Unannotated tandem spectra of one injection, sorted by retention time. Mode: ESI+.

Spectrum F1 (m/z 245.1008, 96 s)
70.064 18
102.054 48
139.021 13
151.030 37
153.037 19
159.964 34
165.012 13
181.015 38
213.034 20
245.098 100

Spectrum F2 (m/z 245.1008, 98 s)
79.053 5
97.062 13
136.930 16
140.025 20
154.999 48
155.024 4
156.084 3
169.044 62
169.068 3
181.014 18
183.019 10
196.987 26
203.052 100
213.045 11
245.101 79

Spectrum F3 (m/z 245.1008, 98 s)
44.990 62
68.999 100
70.064 26
81.050 90
83.011 65
97.028 81
100.075 74

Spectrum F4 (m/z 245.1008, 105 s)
83.048 54
95.047 11
111.043 51
111.072 2
137.017 3
138.996 31
139.037 18
154.963 24
154.976 5
181.061 71
185.040 38
245.101 100

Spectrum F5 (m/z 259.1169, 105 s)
150.033 1
156.101 1
157.048 2
169.085 2
199.057 12
199.999 1
211.988 1
218.049 4
227.011 5
227.088 19
259.115 100

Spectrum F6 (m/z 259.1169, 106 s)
74.941 31
109.132 14
111.043 17
113.022 3
123.045 32
131.014 12
137.012 25
142.990 51
143.014 3
153.012 97
153.051 35
157.049 28
168.000 48
182.988 67
183.020 8
199.058 100
199.111 3
200.053 14
211.988 70
227.013 43
227.090 89
247.913 19
259.116 50

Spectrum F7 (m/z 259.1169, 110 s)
43.052 6
89.022 4
95.048 16
140.066 5
167.013 6
199.086 1
213.020 10
218.028 3
227.091 22
241.028 10
241.071 14
259.113 100

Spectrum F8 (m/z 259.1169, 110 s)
67.061 48
107.049 67
107.108 10
151.005 100
166.980 83

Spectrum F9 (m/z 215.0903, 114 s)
69.033 12
74.930 6
83.048 11
97.028 29
111.043 41
114.948 14
125.956 8
167.039 17
199.033 4
215.089 100

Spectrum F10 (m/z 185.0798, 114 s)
98.958 12
99.043 100
125.058 30

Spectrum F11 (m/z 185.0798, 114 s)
57.934 89
71.012 31
80.964 100
81.007 29
99.968 53

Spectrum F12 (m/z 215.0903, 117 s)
56.937 5
88.047 33
97.962 7
142.998 8
173.116 4
174.966 16
215.089 100

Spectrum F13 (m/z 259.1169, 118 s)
55.052 77
97.065 92
108.051 100
113.037 51
122.872 5
150.925 41
150.952 4
181.021 27

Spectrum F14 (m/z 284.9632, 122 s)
89.941 11
94.041 17
112.051 81
139.038 7
140.046 100
140.107 2
142.143 3
157.047 16
158.056 61
166.955 8
221.080 13
249.041 6
266.952 25
267.082 6
267.114 3
284.961 92

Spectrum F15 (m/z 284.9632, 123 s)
66.046 4
73.026 4
81.069 6
87.042 6
94.041 12
97.027 6
111.044 5
112.051 100
114.031 9
127.041 4
139.037 2
140.046 15
158.058 4
175.075 9
177.093 4
179.031 4
193.047 7
193.085 13
205.047 4
269.851 2

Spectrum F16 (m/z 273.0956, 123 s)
59.929 12
75.001 100
84.958 10
95.043 18

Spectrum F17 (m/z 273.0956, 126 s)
97.029 17
127.041 7
162.039 100
162.078 5
185.102 6
273.099 21

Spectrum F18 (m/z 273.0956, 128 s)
71.067 100
118.897 11
167.032 73
195.997 67
196.026 15
231.047 36
273.091 32

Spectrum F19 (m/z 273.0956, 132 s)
84.015 71
162.977 17
169.014 59
230.102 18
231.047 24
273.092 100

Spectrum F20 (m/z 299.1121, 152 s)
83.048 55
86.098 52
111.042 43
125.058 79
193.028 37
207.095 100
270.044 28
281.096 87
299.111 64

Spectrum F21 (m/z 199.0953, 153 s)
91.053 27
116.974 60
123.041 27
123.064 5
141.057 12
157.048 9
199.093 100

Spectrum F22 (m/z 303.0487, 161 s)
82.040 11
86.096 3
144.121 18
155.144 2
175.034 20
211.003 6
285.066 11
303.047 100

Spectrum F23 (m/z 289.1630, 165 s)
151.111 9
215.972 18
216.098 4
227.079 6
267.060 2
271.170 12
289.162 100

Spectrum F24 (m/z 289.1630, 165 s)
139.037 8
153.067 14
206.960 5
229.096 24
235.056 4
243.007 19
289.160 100

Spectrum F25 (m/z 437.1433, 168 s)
70.065 47
83.966 6
204.957 36
220.916 24
230.076 6
257.079 100

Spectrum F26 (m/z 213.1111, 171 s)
72.081 33
83.048 41
88.950 17
90.062 81
96.959 81
125.987 7
126.971 60
163.068 100
171.060 21

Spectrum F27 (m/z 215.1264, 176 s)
43.017 19
67.058 1
83.010 14
114.970 7
127.970 10
141.995 3
146.013 5
151.005 15
165.000 30
174.007 37
174.883 2
175.856 7
183.011 9
197.127 8
205.021 4
210.180 2
215.124 100

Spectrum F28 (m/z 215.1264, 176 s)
56.965 48
70.062 38
83.011 100
83.038 3
91.054 9
92.008 85
95.084 38
102.996 14
105.033 45
105.090 2
106.006 45
114.001 38
128.001 40
128.044 6
137.007 27
141.099 8
161.062 20
163.003 31
184.992 13
187.005 43
187.028 3
189.016 29
189.053 27
191.004 11
197.125 17
215.124 5

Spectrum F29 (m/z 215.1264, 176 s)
43.018 35
52.025 7
56.048 79
56.941 52
56.964 84
68.996 64
79.016 71
79.053 19
85.000 100
92.058 8
95.046 27
111.043 29
111.064 4
144.053 11
188.114 9
190.998 21
200.983 9

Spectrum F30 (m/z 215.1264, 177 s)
43.018 4
67.053 12
81.069 25
95.047 31
104.955 16
108.992 24
140.959 9
174.007 100
191.003 16
215.125 55

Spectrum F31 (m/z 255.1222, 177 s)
83.083 6
114.127 14
142.123 7
156.137 100
211.216 4
213.232 77
224.201 24
255.120 11

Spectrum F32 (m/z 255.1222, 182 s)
74.061 2
102.971 2
114.127 9
130.121 1
142.123 2
151.073 4
156.139 18
164.870 2
177.051 7
181.131 2
197.079 24
213.075 3
213.232 9
224.200 17
237.108 6
255.120 100

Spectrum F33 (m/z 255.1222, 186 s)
51.938 25
55.053 100
55.933 34
57.076 13
83.084 33
114.127 4
154.149 16
182.151 40
223.225 10

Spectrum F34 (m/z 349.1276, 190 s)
102.055 10
139.058 6
155.049 4
177.051 2
181.974 4
246.275 3
257.078 100
257.245 3
257.306 13

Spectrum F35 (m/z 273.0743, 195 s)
241.066 16
273.074 100

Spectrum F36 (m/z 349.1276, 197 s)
100.039 5
120.046 11
131.070 9
142.083 3
191.083 4
230.103 13
257.078 100
261.134 4
303.135 6
307.131 10
313.072 4
331.082 4

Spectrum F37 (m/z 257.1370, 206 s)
56.020 1
57.031 13
89.058 15
95.009 21
109.025 5
130.008 3
142.994 11
173.027 4
197.077 20
197.189 4
257.133 100

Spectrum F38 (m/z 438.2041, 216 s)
181.084 16
254.067 3
272.139 100
438.202 12

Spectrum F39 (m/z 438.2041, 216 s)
127.049 4
153.054 16
154.989 5
168.091 4
181.084 100
182.090 3
200.072 5
229.096 4
272.140 53
273.189 2
273.297 2
347.087 5

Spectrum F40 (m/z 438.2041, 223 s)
147.056 3
153.052 15
153.089 6
181.085 100
182.090 3
216.088 3
244.810 5
246.050 3
258.122 3
270.120 4
272.139 35
272.213 2

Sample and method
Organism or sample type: Aspergillus parvulus
Mass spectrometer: 6545 Q-TOF LC/MS
Strain: IBT 22039
Setting: agar plate screening
Medium: malt extract autolysate agar
Data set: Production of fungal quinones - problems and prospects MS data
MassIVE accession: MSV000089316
